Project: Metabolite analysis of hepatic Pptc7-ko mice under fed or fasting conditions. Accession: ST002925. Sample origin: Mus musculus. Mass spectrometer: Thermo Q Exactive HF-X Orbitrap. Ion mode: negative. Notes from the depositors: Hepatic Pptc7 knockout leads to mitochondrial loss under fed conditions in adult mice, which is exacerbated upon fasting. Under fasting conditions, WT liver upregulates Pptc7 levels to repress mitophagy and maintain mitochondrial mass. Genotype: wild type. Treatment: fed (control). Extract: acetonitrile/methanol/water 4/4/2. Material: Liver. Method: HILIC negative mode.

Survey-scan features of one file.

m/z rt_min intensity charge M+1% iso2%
140.9852 20.17 1.2e6 - - -
155.1247 20.18 1.4e6 - - -
141.1235 20.18 6.7e5 - - -
120.0373 20.19 1.1e6 - - -
173.1032 20.19 9.9e5 - - -
76.9688 20.19 9.7e5 - - -
127.0003 20.19 9.0e5 - - -
136.9348 20.19 5.7e5 - - -
136.9902 20.20 2.4e6 - - -
99.0062 20.20 7.4e5 - - -
121.0283 20.23 6.3e5 - - -
154.9648 20.24 8.8e5 - - -
172.9148 20.24 6.7e5 - - -
136.9902 20.27 2.2e6 - - -
120.0373 20.27 1.1e6 - - -
172.9166 20.27 6.6e5 - - -
120.0373 20.30 1.1e6 - - -
155.0376 20.30 7.4e5 - - -
136.9902 20.37 2.2e6 - - -
99.0060 20.37 7.1e5 - - -
172.9157 20.41 6.5e5 - - -
88.9870 20.42 1.4e6 - - -
140.9853 20.44 1.4e6 - - -
120.0373 20.46 1.1e6 - - -
173.1031 20.48 1.1e6 - - -
233.1527 20.48 6.2e5 - - -
136.9349 20.49 5.7e5 - - -
91.0291 20.52 9.9e5 - - -
136.9902 20.53 2.3e6 - - -
76.9689 20.54 1.1e6 - - -
88.9870 20.55 1.4e6 - - -
140.9853 20.57 1.5e6 - - -
120.0373 20.59 1.2e6 - - -
151.0602 20.59 6.0e5 - - -
88.0393 20.63 1.3e6 - - -
88.9870 20.64 1.5e6 - - -
134.0462 20.65 2.1e6 - - -
101.0234 20.65 1.4e6 - - -
74.0236 20.65 7.6e5 - - -
124.0063 20.66 7.9e5 - - -
120.0373 20.67 1.2e6 - - -
99.0053 20.68 9.6e5 - - -
154.8755 20.74 1.9e6 - - -
120.0373 20.74 1.1e6 - - -
140.9072 20.74 9.5e5 - - -
115.0390 20.75 6.9e5 - - -
172.9978 20.75 6.6e5 - - -
173.0002 20.77 5.4e5 - - -
136.9902 20.79 2.2e6 - - -
76.9682 20.81 7.6e5 - - -
154.8752 20.82 1.7e6 - - -
172.8090 20.82 1.3e6 - - -
140.9069 20.82 8.6e5 - - -
232.6929 20.82 7.1e5 - - -
141.1234 20.82 6.2e5 - - -
155.1246 20.88 1.2e6 - - -
120.0373 20.88 1.2e6 - - -
173.1030 20.88 8.5e5 - - -
154.9649 20.89 9.0e5 - - -
172.9145 20.89 6.5e5 - - -
136.9903 20.90 2.4e6 - - -
157.0859 20.91 5.8e5 - - -
90.0267 20.91 5.4e5 - - -
172.9166 20.93 6.4e5 - - -
76.9689 20.94 9.7e5 - - -
103.0390 20.94 8.0e5 - - -
140.9853 21.02 1.2e6 - - -
154.9660 21.02 8.1e5 - - -
155.0376 21.03 7.4e5 - - -
95.9791 21.06 1.5e6 - - -
155.1245 21.09 6.9e5 - - -
155.0355 21.10 7.8e5 - - -
172.9977 21.10 5.7e5 - - -
120.0373 21.11 1.2e6 - - -
76.9689 21.13 1.0e6 - - -
136.9902 21.16 2.0e6 - - -
154.9638 21.16 5.6e5 - - -
114.9353 21.20 8.9e5 - - -
172.8098 21.21 8.6e5 - - -
155.1281 21.21 6.4e5 - - -
232.6939 21.21 5.8e5 - - -
140.9853 21.22 1.2e6 - - -
123.9011 21.25 8.3e5 - - -
120.0373 21.30 1.3e6 - - -
114.9352 21.30 1.0e6 - - -
136.9902 21.34 1.9e6 - - -
116.0244 21.34 1.2e6 - - -
114.9352 21.34 9.8e5 - - -
84.9501 21.35 1.5e6 - - -
154.8758 21.37 1.6e6 - - -
140.9074 21.37 1.1e6 - - -
88.0393 21.37 9.2e5 - - -
146.8495 21.37 5.9e5 - - -
116.0244 21.39 1.2e6 - - -
124.0006 21.40 1.0e6 - - -
114.9352 21.41 1.0e6 - - -
154.9667 21.41 5.7e5 - - -
173.1025 21.41 5.5e5 - - -
134.0462 21.42 9.6e5 - - -
84.9501 21.46 1.4e6 - - -
155.1242 21.46 1.1e6 - - -
141.1231 21.46 7.6e5 - - -
101.0233 21.47 1.0e6 - - -
88.0393 21.47 7.6e5 - - -
155.0353 21.48 5.5e5 - - -
116.0244 21.50 1.3e6 - - -
134.0462 21.50 1.1e6 - - -
76.9690 21.50 7.2e5 - - -
101.0234 21.53 1.1e6 1 9 -
84.9501 21.54 1.6e6 - - -
136.9902 21.56 1.6e6 - - -
134.0462 21.57 1.0e6 - - -
155.0361 21.58 5.4e5 - - -
167.9309 21.62 1.4e6 - - -
120.0373 21.64 9.7e5 - - -
112.9845 21.65 7.9e5 - - -
114.9353 21.66 1.2e6 - - -
123.9011 21.69 5.8e5 - - -
135.9700 21.72 1.1e6 - - -
134.0462 21.75 1.0e6 - - -
146.8497 21.75 6.2e5 - - -
154.8759 21.77 1.3e6 - - -
140.9075 21.77 9.0e5 - - -
155.1243 21.77 8.6e5 - - -
141.1231 21.77 5.9e5 - - -
114.9353 21.78 1.1e6 - - -
128.0343 21.81 1.1e6 - - -
116.0244 21.81 1.3e6 - - -
101.0234 21.81 8.9e5 - - -
112.0506 21.81 8.8e5 - - -
84.9501 21.83 1.5e6 - - -
120.0373 21.84 7.4e5 - - -
101.0597 21.87 6.5e5 - - -
114.9353 21.89 1.0e6 - - -
128.0343 21.92 1.3e6 - - -
91.0291 21.94 1.5e6 - - -
98.9480 21.96 1.6e6 - - -
197.9625 21.96 1.1e6 - - -
85.0033 21.96 6.4e5 - - -
126.9040 21.97 1.2e6 - - -
194.9880 21.97 8.2e5 - - -
140.9073 21.98 7.6e5 - - -
114.9352 21.99 9.1e5 - - -
146.8494 21.99 7.0e5 - - -
147.0792 21.99 5.6e5 - - -
160.9106 22.01 8.8e5 1 11 -
101.0597 22.01 8.6e5 - - -
96.0081 22.01 8.4e5 - - -
135.9701 22.02 2.6e6 1 4 -
116.0244 22.02 1.6e6 1 8 -
158.9109 22.03 8.9e5 - - -
112.0506 22.04 8.8e5 - - -
76.9690 22.04 7.1e5 - - -
73.0284 22.04 2.8e6 - - -
91.0291 22.04 1.6e6 - - -
101.0598 22.04 1.0e6 - - -
101.0234 22.04 9.7e5 - - -
317.9019 22.06 7.6e5 - - -
233.1520 22.07 1.2e6 - - -
154.8755 22.07 1.0e6 - - -
450.8354 22.07 6.3e5 1 25 -
336.9096 22.07 6.1e5 - - -
293.2123 22.07 5.9e5 - - -
119.9460 22.08 1.0e6 - - -
210.9312 22.10 2.1e6 - - -
208.9341 22.11 5.2e6 - - -
174.9539 22.12 4.5e6 - - -
130.9563 22.12 1.7e6 - - -
76.9689 22.12 1.6e6 - - -
156.9433 22.12 1.1e6 - - -
590.7604 22.12 9.7e5 - - -
492.7995 22.12 8.0e5 - - -
337.8976 22.12 7.4e5 - - -
236.9254 22.12 7.2e5 - - -
132.9534 22.12 6.3e5 - - -
209.9337 22.12 5.8e5 - - -
157.9753 22.12 5.6e5 - - -
296.8928 22.12 5.5e5 - - -
593.7561 22.12 5.5e5 2 52 -
313.8975 22.13 4.6e6 1 11 5
470.8277 22.13 4.5e6 - - -
448.8458 22.13 3.4e6 1 34 -
490.8020 22.13 2.7e6 - - -
550.7692 22.13 2.5e6 1 45 35
574.8031 22.13 2.1e6 1 26 13
275.8794 22.13 1.7e6 - - -
632.7723 22.13 1.5e6 - - -
514.8354 22.13 1.4e6 - - -
235.9278 22.13 1.0e6 - - -
234.9756 22.13 8.6e5 - - -
530.7942 22.13 7.9e5 1 35 -
486.8019 22.13 6.7e5 - - -
372.9194 22.13 5.6e5 - - -
128.0343 22.14 1.5e6 - - -
472.8247 22.14 1.2e6 1 30 -
95.9791 22.14 8.4e5 - - -
335.9021 22.14 7.5e5 - - -
437.8579 22.14 7.4e5 - - -
84.9501 22.15 3.3e6 - - -
196.9017 22.15 1.9e6 - - -
